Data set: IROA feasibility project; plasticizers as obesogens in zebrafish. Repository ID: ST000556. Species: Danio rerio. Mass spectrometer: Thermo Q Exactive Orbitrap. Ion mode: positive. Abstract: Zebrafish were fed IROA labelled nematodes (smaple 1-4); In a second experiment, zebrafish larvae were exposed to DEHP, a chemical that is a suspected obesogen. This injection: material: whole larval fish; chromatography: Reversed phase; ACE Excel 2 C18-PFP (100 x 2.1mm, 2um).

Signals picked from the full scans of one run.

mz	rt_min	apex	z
143.070	7.86	1.1e5	-
125.059	7.86	9.5e4	-
129.536	7.86	7.6e4	-
437.236	7.86	5.6e4	1
415.252	7.86	5.0e4	1
227.128	7.86	1.3e5	1
90.506	7.86	8.5e4	-
90.550	7.86	7.6e4	-
297.130	7.86	7.6e4	1
283.094	7.86	4.8e4	-
267.120	7.87	2.5e5	1
91.524	7.87	1.2e5	-
83.537	7.87	8.5e4	-
109.065	7.87	4.1e4	-
169.086	7.88	2.8e5	1
204.122	7.88	1.8e5	1
187.097	7.88	6.1e4	-
225.052	7.88	4.5e4	-
232.154	7.88	6.8e4	-
82.022	7.88	1.6e5	-
155.154	7.88	1.2e5	1
221.170	7.89	4.8e4	-
201.124	7.89	4.8e4	-
159.557	7.90	1.7e5	2
281.136	7.90	1.0e5	1
341.158	7.90	9.4e4	1
183.101	7.90	8.2e4	-
144.992	7.90	6.4e4	-
208.133	7.90	5.2e4	-
177.567	7.90	3.9e4	-
114.073	7.90	1.8e5	-
323.085	7.90	6.3e4	-
218.984	7.90	5.9e4	-
171.065	7.90	5.8e4	-
108.518	7.90	5.2e4	-
108.536	7.90	5.0e4	-
111.541	7.90	1.5e5	-
197.100	7.90	1.3e5	-
309.130	7.90	7.2e4	-
223.093	7.90	5.9e4	-
195.088	7.91	4.9e4	-
88.521	7.91	3.9e4	-
239.125	7.91	7.2e4	-
90.506	7.92	5.3e4	-
83.517	7.93	6.0e4	-
88.076	7.93	1.2e5	-
139.039	7.93	5.1e4	-
220.116	7.94	1.2e5	1
228.133	7.94	2.2e5	-
173.080	7.94	8.9e4	-
82.022	7.95	1.6e5	-
155.070	7.95	4.3e4	-
127.075	7.96	8.2e4	-
225.109	7.96	5.0e4	-
102.006	7.97	5.8e4	-
90.503	7.97	9.4e4	-
309.130	7.97	6.2e4	1
267.120	7.98	2.4e5	1
245.137	7.98	4.2e4	-
90.506	7.98	7.4e4	-
337.088	7.98	7.2e4	1
476.306	7.99	1.5e5	1
211.094	7.99	5.9e4	-
251.088	8.00	4.3e4	-
97.534	8.01	4.9e4	-
82.022	8.02	1.7e5	-
77.999	8.02	5.6e4	-
225.073	8.02	4.2e4	-
267.120	8.02	2.3e5	1
227.128	8.02	1.4e5	1
271.115	8.02	1.1e5	1
83.517	8.02	6.7e4	-
283.093	8.02	4.1e4	-
144.020	8.03	1.0e5	-
86.060	8.03	5.3e4	-
143.070	8.03	4.9e4	-
177.100	8.03	2.1e5	1
167.033	8.03	1.3e5	1
262.165	8.03	5.5e4	-
128.107	8.04	9.6e4	-
83.536	8.04	8.3e4	-
200.175	8.04	7.5e4	-
182.107	8.04	6.8e4	2
197.078	8.04	2.4e5	1
229.146	8.04	1.6e5	1
157.086	8.04	6.7e4	-
99.044	8.04	6.0e4	-
212.119	8.04	4.7e4	1
239.088	8.05	1.2e5	1
234.133	8.05	4.1e4	-
83.517	8.06	5.9e4	-
90.550	8.07	7.6e4	-
185.080	8.07	6.2e4	-
83.536	8.07	8.8e4	-
146.151	8.07	4.2e4	-
89.507	8.08	2.0e5	-
309.130	8.08	8.8e4	1
70.514	8.08	5.1e4	-
155.106	8.08	3.8e4	-
253.140	8.09	8.1e4	1
166.117	8.09	5.1e4	-
131.533	8.09	4.0e4	-
82.022	8.10	1.5e5	-
271.115	8.10	1.8e5	1
269.135	8.10	1.3e5	1
83.517	8.10	5.9e4	-
287.089	8.10	4.4e4	-
520.332	8.11	1.0e5	1
109.101	8.11	6.6e4	-
253.104	8.11	6.2e4	-
77.999	8.11	5.9e4	-
75.029	8.11	3.9e4	-
173.081	8.12	9.5e4	-
147.100	8.12	6.3e4	-
155.070	8.12	4.4e4	-
100.029	8.12	1.8e5	-
127.112	8.12	7.5e4	-
345.131	8.12	6.5e4	1
172.106	8.12	4.7e4	-
285.131	8.12	4.2e4	-
329.157	8.12	3.3e5	1
171.089	8.12	1.4e5	-
281.135	8.12	1.3e5	1
174.570	8.12	1.1e5	-
99.014	8.12	9.7e4	-
144.081	8.12	8.5e4	-
163.062	8.12	7.4e4	-
312.086	8.12	5.9e4	-
170.561	8.12	5.5e4	-
341.158	8.12	5.2e4	-
159.053	8.12	4.5e4	-
99.504	8.12	4.3e4	-
97.029	8.12	4.3e4	-
183.141	8.13	2.7e5	-
174.110	8.13	2.4e5	-
152.108	8.13	1.9e5	-
230.138	8.13	1.7e5	-
76.030	8.13	1.7e5	-
176.126	8.13	1.5e5	-
226.127	8.13	1.3e5	-
75.030	8.13	8.6e4	-
183.575	8.13	8.4e4	-
152.102	8.13	4.5e4	-
145.085	8.13	4.5e4	-
111.541	8.13	2.3e5	-
297.129	8.13	1.1e5	1
108.536	8.13	1.0e5	-
229.129	8.13	8.3e4	-
113.036	8.13	7.6e4	-
182.108	8.13	6.9e4	-
79.520	8.13	6.7e4	-
100.529	8.13	6.3e4	-
108.518	8.13	5.0e4	-
99.557	8.13	4.7e4	-
100.533	8.14	4.2e4	-
199.136	8.14	4.0e4	-
77.999	8.14	6.1e4	-
269.171	8.14	4.1e4	-
90.550	8.15	7.1e4	-
147.031	8.15	5.1e4	-
199.095	8.15	4.1e4	-
234.133	8.15	5.5e4	-
330.204	8.16	9.3e4	1
83.536	8.16	8.9e4	-
83.517	8.16	6.9e4	-
82.022	8.17	1.9e5	-
283.115	8.17	1.6e5	1
70.514	8.17	4.6e4	-
256.129	8.18	2.4e5	-
248.111	8.19	1.2e5	1
309.130	8.19	7.9e4	-
274.139	8.19	6.8e4	-
102.061	8.19	6.5e4	-
73.532	8.20	7.2e4	-
267.120	8.21	2.6e5	1
169.086	8.21	2.0e5	1
262.165	8.21	5.2e4	-
283.094	8.21	4.4e4	-
83.536	8.21	9.8e4	-
245.137	8.21	5.5e4	-
234.133	8.21	5.0e4	-
564.360	8.21	5.5e4	1
201.112	8.22	3.9e4	-
211.094	8.22	2.2e5	1
278.159	8.22	4.8e4	-
223.093	8.22	4.3e4	-
329.156	8.23	1.1e5	1
89.507	8.24	2.0e5	-
269.135	8.24	2.0e5	1
341.157	8.24	5.0e4	-
170.118	8.24	2.3e5	1
188.128	8.24	1.9e5	1
210.109	8.24	7.6e4	-
129.091	8.25	5.1e4	-
178.117	8.26	9.1e4	-
172.096	8.26	4.4e4	-
242.149	8.27	1.3e5	-
313.162	8.27	1.2e5	1
234.132	8.27	5.8e4	1
253.104	8.27	4.3e4	-
299.090	8.27	7.3e4	1
168.065	8.28	1.3e5	1
265.104	8.28	1.4e5	1
295.114	8.28	1.2e5	1
199.987	8.29	2.4e5	-
90.505	8.29	8.3e4	-
102.008	8.29	5.3e4	-
82.022	8.29	1.9e5	-
83.037	8.29	8.0e4	-
227.128	8.29	4.2e4	-
90.521	8.30	9.6e4	-
297.130	8.30	5.2e4	-
202.144	8.30	1.2e5	-
83.517	8.30	8.0e4	-
102.062	8.30	7.0e4	-
90.507	8.31	6.1e4	-
271.151	8.31	4.1e4	-
70.514	8.31	5.5e4	-
77.999	8.31	4.8e4	-
281.099	8.32	5.5e4	-
231.153	8.33	9.9e4	-
230.150	8.33	6.3e4	-
73.532	8.34	7.0e4	-
287.088	8.34	8.5e4	1
90.507	8.34	6.2e4	-
231.123	8.35	6.5e4	-
89.507	8.35	2.1e5	-
102.006	8.35	7.9e4	-
244.128	8.35	1.4e5	-
192.102	8.35	1.1e5	1
236.110	8.35	6.8e4	-
137.132	8.36	1.5e5	1
313.162	8.36	1.1e5	1
213.111	8.36	5.1e4	-
91.524	8.36	1.4e5	-
283.151	8.36	8.9e4	1
89.507	8.37	2.1e5	-
309.130	8.37	1.1e5	1
269.135	8.37	1.0e5	1
83.517	8.38	7.7e4	-
151.112	8.38	6.8e4	-
73.532	8.38	6.7e4	-
311.146	8.38	4.3e4	-
209.115	8.39	1.5e5	1
115.075	8.39	9.9e4	-
235.094	8.39	9.5e4	1
143.070	8.39	4.1e4	-
283.115	8.39	1.2e5	1
265.104	8.39	1.1e5	-
278.159	8.39	5.9e4	-
299.089	8.39	4.9e4	-
290.159	8.40	1.3e5	1
311.088	8.40	1.2e5	1
169.122	8.40	6.8e4	-
335.222	8.40	4.3e4	2
197.070	8.40	4.2e4	-
124.037	8.40	3.8e4	-
172.133	8.41	5.9e4	-
273.133	8.41	6.3e4	-
90.507	8.42	6.4e4	-
70.514	8.42	5.1e4	-
273.167	8.42	1.9e5	1
90.548	8.42	1.0e5	-
283.151	8.42	7.0e4	-
187.097	8.42	5.8e4	-
208.116	8.42	4.9e4	-
204.122	8.42	3.9e4	-
228.134	8.43	1.5e5	-
216.133	8.43	1.0e5	-
220.116	8.43	9.1e4	1
251.185	8.43	1.4e5	1
168.110	8.43	1.2e5	2
181.122	8.43	3.9e4	-
287.088	8.44	1.2e5	1
244.128	8.45	1.7e5	-
236.110	8.45	7.7e4	-
232.123	8.45	7.7e4	2
199.107	8.45	5.6e4	-
130.509	8.45	4.9e4	-
297.130	8.45	4.9e4	-
236.130	8.45	1.1e5	-
89.507	8.46	2.1e5	-
91.024	8.46	2.0e5	-
77.999	8.46	5.7e4	-
70.514	8.46	5.4e4	-
353.155	8.46	5.6e4	-
341.157	8.46	4.1e4	-
109.101	8.46	9.8e4	-
83.536	8.46	9.0e4	-
171.089	8.46	4.5e4	-
179.110	8.47	3.0e5	-
102.006	8.47	7.3e4	-
127.112	8.47	4.6e4	-
97.534	8.47	5.8e4	-
169.086	8.48	1.8e5	-
83.537	8.48	7.7e4	-
357.235	8.48	5.7e4	2
83.517	8.49	7.5e4	-
128.107	8.49	4.9e4	-
387.198	8.49	4.1e4	-
229.141	8.50	8.4e4	-
207.158	8.50	8.2e4	1
129.509	8.50	7.7e4	-
148.039	8.50	5.6e4	-
385.219	8.51	1.2e5	1
292.174	8.51	5.7e4	-
113.528	8.51	3.9e4	-
150.023	8.51	3.2e5	2
313.070	8.51	3.1e5	1
126.505	8.51	2.4e5	-
130.024	8.51	2.0e5	-
505.132	8.51	1.9e5	1
257.008	8.51	1.9e5	-
278.159	8.51	1.5e5	-
125.023	8.51	1.5e5	-
285.521	8.51	1.4e5	-
135.042	8.51	1.4e5	-
459.255	8.51	1.2e5	1
141.532	8.51	1.1e5	-
197.509	8.51	1.1e5	2
318.049	8.51	9.9e4	1
170.034	8.51	9.5e4	-
738.222	8.51	9.3e4	1
272.054	8.51	8.9e4	-
108.494	8.51	7.5e4	-
231.028	8.51	6.8e4	-
121.019	8.51	6.3e4	-
70.028	8.51	6.1e4	-
511.152	8.51	5.3e4	-
108.536	8.51	4.9e4	-
135.510	8.51	4.6e4	-
116.520	8.51	4.3e4	-
217.997	8.51	4.1e4	-
138.514	8.51	3.2e5	-
305.029	8.51	2.1e5	1
153.018	8.51	2.0e5	-
89.507	8.51	1.8e5	-
190.002	8.51	1.4e5	-
405.081	8.51	1.3e5	1
117.500	8.51	1.3e5	-
489.170	8.51	1.3e5	1
228.990	8.51	1.2e5	-
158.526	8.51	1.2e5	-
107.013	8.51	8.1e4	-
254.045	8.51	7.9e4	-
125.096	8.51	7.3e4	-
276.951	8.51	5.3e4	-
527.113	8.51	5.0e4	-
157.061	8.51	5.0e4	-
233.992	8.51	4.3e4	-
221.999	8.51	4.0e4	-
104.523	8.51	4.0e4	-
85.076	8.51	4.0e4	-
140.010	8.52	9.7e4	-
136.531	8.52	9.5e4	-
278.060	8.52	8.2e4	-
201.050	8.52	5.5e4	-
331.079	8.52	5.3e4	-
114.018	8.52	4.9e4	-
253.104	8.52	4.5e4	-
143.106	8.52	7.5e4	-
260.149	8.52	6.0e4	-
306.190	8.53	1.7e5	1
169.049	8.53	4.2e4	-
115.075	8.53	1.6e5	1
329.156	8.53	9.8e4	-
299.089	8.54	8.5e4	-
285.130	8.55	1.5e5	1
363.237	8.55	4.9e4	-
379.247	8.55	4.8e4	-
156.042	8.55	1.9e5	-
102.062	8.55	6.7e4	-
82.022	8.56	1.9e5	-
83.037	8.56	6.6e4	-
90.507	8.56	6.3e4	-
129.091	8.57	7.5e4	-
148.554	8.57	5.6e4	-
175.096	8.57	2.7e5	1
136.544	8.57	2.0e5	-
139.075	8.57	6.5e4	-
254.069	8.57	4.9e4	-
127.539	8.57	4.0e4	-
89.507	8.58	2.2e5	-
235.094	8.58	9.3e4	1
213.112	8.59	1.1e5	1
73.532	8.59	7.5e4	-
269.135	8.59	6.5e4	-
88.076	8.59	1.3e5	-
90.506	8.59	6.3e4	-
90.548	8.60	9.7e4	-
295.114	8.61	1.6e5	1
311.089	8.61	5.2e4	-
290.159	8.61	5.2e4	-
119.001	8.61	4.6e4	-
313.162	8.61	1.9e5	1
90.506	8.61	7.3e4	-
142.123	8.61	4.6e4	-
93.024	8.61	4.0e4	-
90.503	8.62	1.0e5	-
401.261	8.62	3.8e4	2
